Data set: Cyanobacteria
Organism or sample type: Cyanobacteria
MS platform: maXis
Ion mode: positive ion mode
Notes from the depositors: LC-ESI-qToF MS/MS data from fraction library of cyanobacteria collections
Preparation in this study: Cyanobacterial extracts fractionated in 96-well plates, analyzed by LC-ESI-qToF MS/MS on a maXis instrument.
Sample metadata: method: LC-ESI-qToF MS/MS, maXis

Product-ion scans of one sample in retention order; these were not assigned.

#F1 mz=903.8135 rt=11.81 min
129.993:108
158.964:194
226.951:999
283.272:158
315.206:85
320.863:83
336.925:85
362.924:420
408.903:114
430.917:216
471.299:85
472.354:87
483.095:100
489.898:89
494.566:127
495.564:89
510.569:117
522.595:129
524.836:89
547.442:85
565.261:100
566.887:175
575.282:133
599.839:85
634.873:177
661.293:104
661.338:85
662.319:85
702.860:321
741.837:100
770.856:252
771.847:85
838.825:85
872.438:83
900.822:83
901.778:123

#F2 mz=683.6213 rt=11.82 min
147.103:246
156.073:281
173.153:253
209.032:260
226.951:397
229.147:267
252.888:240
282.273:356
304.965:260
311.299:240
328.228:322
362.938:999
381.112:287
391.187:301
401.937:513
423.185:246
430.908:315
514.844:301
517.144:281
547.425:322
547.839:240
566.616:240
568.882:342
597.328:260
605.898:267
615.921:240
619.323:260
619.456:274
649.394:301
649.678:274
680.491:335
681.391:260
681.719:267
681.756:281

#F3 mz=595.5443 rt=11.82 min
117.089:257
158.964:275
172.076:293
173.056:227
178.993:257
196.976:293
226.952:999
245.095:323
254.875:251
256.960:239
282.326:251
284.286:335
285.145:269
285.297:287
296.330:293
311.318:251
362.931:568
402.224:311
405.182:233
430.912:233
442.904:263
460.128:233
470.243:263
494.550:281
514.257:239
525.102:287
525.291:299
525.814:305
526.295:293
527.295:299
530.551:251
537.268:233
542.274:239
550.628:275
592.641:245
592.931:305

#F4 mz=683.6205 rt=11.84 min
86.871:259
125.106:297
150.129:259
158.960:689
173.079:284
198.956:278
209.092:341
214.120:278
219.216:253
226.950:999
226.984:246
243.940:284
265.959:246
283.281:278
311.299:246
313.211:266
313.295:297
327.274:278
341.027:310
362.935:442
365.304:259
378.902:266
379.917:253
417.426:278
494.566:341
498.885:500
545.403:266
613.345:367
614.345:424
614.826:266
616.307:284
634.884:278
679.601:284
680.402:310
681.423:569
681.526:424

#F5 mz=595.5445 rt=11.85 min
113.127:256
158.960:534
189.115:244
226.951:999
247.144:343
270.276:285
271.147:290
280.298:232
282.305:232
283.046:314
294.940:412
296.259:244
308.293:244
309.181:238
310.305:244
315.193:261
320.859:296
323.320:314
331.170:267
353.116:279
362.930:894
456.853:360
458.941:528
461.000:285
472.131:337
502.826:261
509.308:273
525.295:743
526.292:430
538.639:319
547.263:256
552.273:273
556.903:238
592.893:314
593.365:314
593.483:674

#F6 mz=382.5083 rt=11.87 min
107.011:647
130.136:409
158.962:443
178.995:522
197.219:454
215.057:999
243.944:658
269.870:420
315.199:534
317.134:500
337.167:420
342.220:500
345.311:465

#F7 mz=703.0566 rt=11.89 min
130.996:66
156.984:62
158.964:494
174.940:69
226.951:743
227.956:65
228.957:68
243.146:61
260.876:63
265.964:120
271.082:61
294.940:210
320.869:76
362.927:368
363.929:66
401.944:71
407.235:76
409.104:62
430.916:999
431.044:66
431.917:128
432.921:92
445.891:89
453.036:61
498.903:165
498.990:93
522.595:68
537.226:68
566.897:240
566.966:69
634.871:102
658.327:62
699.377:69
700.555:68
701.023:79
701.398:216

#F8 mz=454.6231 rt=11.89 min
123.115:87
149.025:68
151.148:79
193.925:94
204.175:84
207.043:79
226.254:100
226.945:75
228.264:74
240.263:85
252.907:62
254.288:105
256.294:65
257.314:65
258.273:63
289.095:63
297.331:75
301.317:82
310.364:70
315.167:74
322.865:80
350.120:75
353.396:63
385.135:77
385.271:84
389.167:63
396.771:75
409.036:85
421.234:70
437.484:65
451.537:72
452.220:70
452.270:97
452.382:79
452.520:999
452.803:67

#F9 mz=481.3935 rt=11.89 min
127.148:407
144.025:305
167.132:313
188.997:313
199.093:381
200.956:347
228.226:390
241.273:415
242.253:322
247.227:432
252.261:305
254.294:500
259.118:373
259.275:330
265.965:296
273.128:373
281.939:457
282.316:407
283.307:313
297.242:508
333.218:407
362.930:483
401.945:322
412.241:364
413.260:356
420.879:339
436.009:381
441.296:999
442.299:635
457.298:373
464.543:330
478.163:356
478.261:627
478.711:398
479.500:347

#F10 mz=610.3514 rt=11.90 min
147.069:125
151.051:152
205.049:149
221.088:184
222.083:168
226.954:170
239.092:218
255.222:128
267.001:440
268.011:179
268.978:146
281.054:410
282.044:146
282.317:128
283.263:155
285.010:130
287.010:168
299.060:301
337.148:125
344.978:168
346.295:136
355.072:999
356.076:330
357.071:192
359.084:128
371.104:146
373.244:128
384.951:186
400.984:195
401.994:229
520.582:152
521.592:123
548.561:133
576.911:152
607.891:165
608.669:480

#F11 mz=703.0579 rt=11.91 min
147.110:117
158.964:430
200.952:97
226.951:933
244.911:102
265.968:104
266.978:124
271.083:93
283.263:97
294.938:168
299.127:111
315.181:104
322.875:95
333.210:122
362.924:492
406.239:113
411.344:104
430.913:999
431.917:199
437.210:102
469.931:217
485.907:100
498.904:377
541.430:93
566.887:330
569.307:97
579.384:91
583.034:91
618.123:97
633.994:97
699.397:113
699.874:91
700.577:129
701.398:237
701.469:93
701.558:93

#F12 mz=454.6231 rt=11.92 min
178.054:61
184.888:100
202.212:79
207.117:54
226.254:137
239.150:58
245.060:54
253.878:75
254.291:142
255.299:82
258.272:52
265.971:72
268.301:64
286.312:55
289.089:63
352.319:57
367.157:58
370.780:67
384.986:58
385.255:63
385.970:61
389.184:87
412.984:60
436.486:133
451.233:61
452.227:60
452.272:75
452.390:39
452.519:999

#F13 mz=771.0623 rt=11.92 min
158.964:529
159.972:107
200.955:78
226.952:999
227.955:175
231.096:80
233.167:108
297.094:82
304.076:78
320.908:86
339.178:88
362.925:108
362.967:88
375.210:84
405.001:93
430.914:333
495.577:116
498.902:325
499.300:78
500.918:152
566.888:213
605.919:93
634.881:107
635.889:128
649.275:78
700.374:95
701.354:84
702.867:243
707.405:82
718.402:84
724.629:80
728.372:80
728.608:80
767.078:78
768.088:103
768.485:86

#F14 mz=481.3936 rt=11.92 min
162.937:240
190.023:265
201.031:190
217.096:185
226.953:210
228.271:245
242.281:165
254.290:374
255.285:190
258.269:235
273.089:260
281.004:180
327.251:190
328.768:255
365.793:220
369.803:210
372.417:180
413.255:225
437.426:205
441.293:999
442.299:180
446.789:310
478.266:210
479.212:255
479.289:175
479.351:240
479.498:210
479.550:145

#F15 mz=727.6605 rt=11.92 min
150.125:443
158.963:587
163.151:412
176.026:412
200.107:432
207.137:567
218.926:824
226.950:927
227.130:422
252.879:649
276.876:474
286.005:453
299.062:504
311.293:412
320.865:504
354.893:412
437.364:412
441.305:587
463.256:576
469.939:535
479.241:474
481.273:412
484.982:504
520.574:443
547.330:556
566.899:443
578.412:463
592.803:587
593.487:463
605.015:412
641.375:412
654.441:412
657.361:422
685.440:999
686.436:576
724.629:453

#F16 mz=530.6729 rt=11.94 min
115.078:138
128.958:135
155.176:154
158.965:398
190.169:164
216.924:168
226.954:999
227.956:145
240.256:158
243.937:128
253.222:122
259.107:135
265.961:246
304.975:168
313.324:352
340.359:240
362.925:253
363.169:138
374.347:125
392.853:138
395.729:122
399.025:128
417.212:141
436.216:131
475.403:122
495.559:154
496.840:158
527.280:122
527.559:417
528.503:122
528.551:358
528.928:135
529.134:151

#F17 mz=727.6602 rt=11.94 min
158.964:965
177.099:393
214.162:513
215.121:341
216.920:769
225.185:521
226.949:939
252.884:529
274.082:333
284.909:350
313.332:341
318.868:341
320.873:529
337.140:393
349.192:427
362.925:376
406.945:410
435.232:359
439.493:350
453.844:341
454.956:341
456.829:564
476.901:384
481.277:504
499.376:341
514.869:341
522.573:384
524.904:341
595.854:453
645.296:333
667.531:324
679.075:410
685.435:999
686.458:324
724.478:341
725.450:478

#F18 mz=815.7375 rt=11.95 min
139.122:340
150.125:299
158.960:510
179.064:272
190.084:340
226.949:999
265.967:877
267.039:421
271.981:306
303.188:326
308.148:265
309.236:292
312.006:319
352.849:265
362.930:972
378.869:401
405.910:292
410.171:265
431.244:299
447.908:272
455.308:272
498.887:469
511.039:401
521.877:326
522.619:272
523.342:313
570.338:279
572.398:272
582.880:313
584.856:326
722.798:265
731.425:326
746.689:285
793.534:299
813.594:360
813.632:449

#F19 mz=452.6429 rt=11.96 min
85.874:250
90.973:271
141.129:314
150.095:250
187.105:278
214.259:571
226.250:999
230.241:350
237.225:264
239.141:314
240.297:250
254.284:385
269.301:250
282.316:328
287.127:321
303.153:293
352.401:257
386.987:293
410.199:392
413.211:293
413.273:336
436.208:257
436.465:271
450.254:407

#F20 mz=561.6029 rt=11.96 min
95.086:305
158.974:333
200.955:333
201.037:347
209.129:489
226.941:269
231.111:276
257.068:312
291.189:999
292.976:255
293.204:298
310.307:269
326.949:298
330.846:284
362.920:475
375.156:305
379.322:354
391.127:255
394.321:340
426.896:284
429.164:312
457.272:262
461.207:284
484.233:305
495.281:276
517.514:248
539.256:312
543.390:361
548.572:262
558.552:900
559.367:489
559.451:255
559.511:262
559.569:439

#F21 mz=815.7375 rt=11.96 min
129.991:229
158.959:163
181.045:182
181.949:182
193.088:201
226.950:999
227.952:173
227.982:163
240.963:191
242.923:215
243.947:229
265.965:247
283.259:201
289.059:196
351.177:205
362.929:378
454.973:177
469.916:196
474.938:173
494.572:247
509.332:177
518.239:205
522.615:299
523.607:182
543.937:177
544.908:173
547.451:210
547.819:196
558.357:191
571.427:168
707.416:187
718.509:215
797.480:182
813.516:205
813.609:429
813.652:280

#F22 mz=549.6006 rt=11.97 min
107.966:126
122.093:132
134.099:121
144.075:121
150.125:149
158.962:129
165.011:129
199.095:207
226.949:178
237.112:126
240.290:141
243.947:181
255.291:121
268.297:138
269.301:121
271.159:141
273.138:132
274.139:166
276.165:172
283.320:146
284.297:126
357.251:135
370.309:129
426.226:123
441.288:132
481.262:313
483.270:123
492.555:250
493.560:184
503.283:181
508.272:138
508.546:999
517.501:152
531.331:126
546.579:212
547.586:261

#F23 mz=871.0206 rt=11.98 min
122.097:97
147.078:104
158.969:192
166.015:120
226.950:999
256.963:192
285.935:102
294.947:97
317.137:104
341.112:97
354.897:123
359.881:97
361.245:113
362.928:227
421.041:106
430.909:194
430.963:187
437.244:97
452.544:109
453.535:109
455.302:130
490.488:99
498.904:220
499.376:97
510.563:123
566.882:247
567.888:106
572.421:97
605.912:102
634.884:146
703.413:148
706.638:102
773.557:106
782.492:106
867.977:102
868.136:118

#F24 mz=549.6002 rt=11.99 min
150.122:181
151.033:174
177.168:156
199.095:131
209.037:152
218.091:209
233.279:152
242.925:156
254.138:191
269.298:170
287.142:170
299.351:142
362.929:142
371.168:160
403.225:128
420.156:160
441.205:163
441.313:223
465.257:351
481.265:741
482.263:174
486.982:135
492.545:376
503.279:167
506.578:128
508.544:999
509.550:202
524.258:142
529.367:142
530.522:160
546.404:145
546.544:145
546.604:315
547.506:191
547.597:234

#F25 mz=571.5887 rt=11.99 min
130.025:58
199.216:61
226.947:48
265.956:111
268.939:61
282.323:59
289.143:58
298.172:61
301.210:54
304.301:54
315.195:84
316.192:48
328.923:58
363.931:83
368.955:48
437.951:82
439.814:50
448.174:55
476.228:76
503.453:66
505.218:61
510.434:55
530.524:149
531.534:169
532.527:47
551.308:59
569.315:999
569.541:79

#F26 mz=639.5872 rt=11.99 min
129.986:203
130.161:203
148.113:203
150.130:193
165.011:212
196.103:216
200.955:230
226.947:216
246.114:235
276.165:189
289.174:239
302.212:221
311.324:230
315.187:331
317.112:193
337.144:189
348.126:262
353.261:193
368.955:216
401.944:304
409.184:216
439.209:212
480.972:193
485.289:193
501.860:276
531.430:304
569.313:866
571.430:999
572.448:382
574.486:203
575.191:221
600.570:207
602.678:239
618.420:203
635.724:230
637.302:216

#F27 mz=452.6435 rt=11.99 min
123.051:573
141.134:585
212.251:719
214.250:817
226.253:585
235.091:439
249.915:475
254.283:378
256.313:548
258.272:427
282.319:609
296.333:487
302.984:439
415.183:597
416.355:463
436.482:999
450.207:609
450.295:560

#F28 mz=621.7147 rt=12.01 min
124.095:731
147.119:641
148.084:775
158.964:671
162.973:656
197.082:865
199.053:597
213.028:612
213.052:626
216.927:790
226.952:999
265.963:641
270.959:775
283.323:746
296.268:671
309.330:746
319.149:850
320.334:746
352.917:731
373.278:701
389.241:790
458.881:775
469.931:582
471.312:597
485.893:716
487.166:612
556.149:641
556.323:641
567.619:612
573.344:656
573.408:761
601.404:582
618.620:641
619.350:806
619.404:582
619.521:820

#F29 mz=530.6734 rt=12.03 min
120.987:233
123.119:189
155.072:181
158.965:396
179.866:224
189.089:207
197.207:237
217.107:241
226.952:999
256.959:198
257.109:207
283.112:224
295.319:189
312.329:177
313.336:504
316.800:177
317.218:185
325.019:168
325.062:198
333.249:172
363.162:172
393.207:172
401.947:168
405.846:177
459.290:202
490.302:172
515.361:189
527.345:181
527.560:422
528.319:310
528.429:172
528.554:306

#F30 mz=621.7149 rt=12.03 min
131.066:296
151.118:296
169.123:331
180.975:352
216.937:338
217.078:296
226.949:296
255.294:324
265.965:302
305.851:443
316.202:288
348.285:331
350.092:331
354.349:338
379.919:415
384.193:345
399.283:373
401.939:331
418.920:310
430.913:359
443.506:310
451.203:514
482.959:450
497.310:296
508.253:324
537.275:317
548.316:366
573.374:450
577.339:317
580.782:387
583.476:331
618.580:302
618.874:359
618.929:310
619.191:338
619.391:999

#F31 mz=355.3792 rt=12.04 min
173.081:764
179.138:881
187.056:686
206.078:686
216.917:999
231.057:784
237.130:744
289.146:784
309.120:843
338.339:764
353.163:686
353.234:744

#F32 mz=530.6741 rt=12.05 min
100.080:212
105.075:225
150.977:204
158.934:179
158.961:345
165.134:191
184.892:237
192.061:237
198.980:191
210.117:229
226.950:999
262.252:233
282.319:187
313.329:229
323.397:179
325.062:204
336.216:187
340.367:196
341.359:475
342.369:187
343.365:179
393.919:221
395.096:196
404.129:200
424.277:179
455.321:250
463.226:183
463.783:266
469.801:208
491.316:179
496.335:196
499.352:233
527.325:312
527.566:450
528.302:229
528.552:425

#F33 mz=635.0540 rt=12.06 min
113.082:145
158.963:640
158.989:109
191.183:105
201.822:99
226.953:999
227.280:81
228.955:81
248.207:89
271.073:85
294.937:277
295.016:87
310.323:91
311.282:93
335.028:81
349.137:89
362.924:569
363.195:99
368.443:81
401.940:151
430.912:838
431.909:131
463.248:85
465.177:85
469.935:115
499.861:83
530.316:97
566.886:95
568.952:91
569.316:117
591.302:83
593.423:89
598.490:83
631.436:81
633.429:117
633.538:79

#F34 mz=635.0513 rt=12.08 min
90.977:69
109.106:64
122.119:88
149.095:65
158.964:419
160.971:73
200.242:67
226.952:999
227.952:67
230.987:72
247.198:64
263.200:64
294.932:258
325.066:68
333.951:75
353.271:71
355.363:68
362.927:719
363.052:65
363.928:171
363.972:138
401.939:73
425.010:64
430.911:914
431.917:107
453.336:75
498.900:136
566.891:84
567.898:91
569.316:81
600.374:72
617.015:68
620.661:112
632.471:96
633.418:77
633.458:131

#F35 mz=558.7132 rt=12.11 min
109.100:538
129.988:528
130.156:413
136.115:644
215.182:423
226.956:999
230.929:442
251.193:365
251.224:384
252.201:384
268.960:442
285.977:480
291.193:836
301.270:365
311.183:365
315.165:423
327.109:355
352.900:500
353.083:365
377.138:355
391.094:451
418.903:413
421.905:365
453.512:365
470.201:394
487.331:557
488.764:480
490.160:384
505.511:375
512.558:403
516.508:788
517.509:663
529.320:394
529.796:375
555.325:942
556.540:769

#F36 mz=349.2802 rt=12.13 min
151.099:867
182.959:811
209.154:716
218.184:754
226.950:792
241.043:697
252.137:660
265.978:792
273.131:754
279.185:999
281.156:961
285.144:848
347.129:999

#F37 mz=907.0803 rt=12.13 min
158.966:75
161.020:70
165.806:93
217.103:71
226.951:999
227.953:109
228.953:83
265.963:109
267.983:83
284.999:93
331.721:83
362.849:75
362.925:280
363.930:76
391.819:98
430.917:190
432.940:76
494.569:234
498.902:184
503.210:81
522.597:111
566.886:313
570.447:76
618.750:71
634.875:519
702.859:141
741.874:91
770.855:182
771.845:76
771.882:141
838.835:76
881.268:109
903.570:300
904.572:340
904.837:75
905.573:121

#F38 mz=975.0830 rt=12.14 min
122.093:146
158.961:110
189.086:112
226.951:999
270.981:94
315.106:96
326.060:94
362.926:459
384.259:96
401.932:148
405.008:105
419.311:103
423.919:92
430.917:271
431.974:101
441.291:96
456.858:114
469.922:164
498.900:101
522.583:94
523.602:101
566.885:343
596.057:96
667.067:92
674.617:101
676.872:96
702.860:125
704.902:94
750.248:96
759.579:101
770.847:152
772.908:116
781.806:96
838.833:148
904.609:99
941.787:112

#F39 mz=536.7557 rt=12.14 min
109.098:226
200.867:221
200.955:403
200.977:309
225.038:243
226.057:303
226.950:287
228.222:270
239.812:221
240.271:248
254.277:425
265.963:999
282.285:221
282.315:221
284.291:392
284.328:232
285.302:397
315.145:287
330.845:221
339.892:221
354.363:248
361.176:259
399.211:215
401.943:270
450.210:259
458.948:303
478.531:221
489.812:248
494.523:944
503.273:221
533.569:618
534.301:248
534.335:480
534.375:287
534.585:568
535.219:254

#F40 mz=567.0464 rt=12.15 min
129.986:59
158.964:361
159.967:111
160.962:61
162.057:59
169.085:58
184.883:78
190.084:65
226.952:826
254.288:144
265.960:88
282.316:66
294.937:163
296.333:62
297.335:65
310.336:61
362.680:65
362.926:999
362.994:59
363.933:72
387.990:68
429.164:59
430.919:473
431.909:88
491.560:58
500.226:77
522.492:61
522.551:66
529.826:72
530.537:150
563.484:61
564.311:104
564.605:68
565.252:69
565.292:115
565.345:155
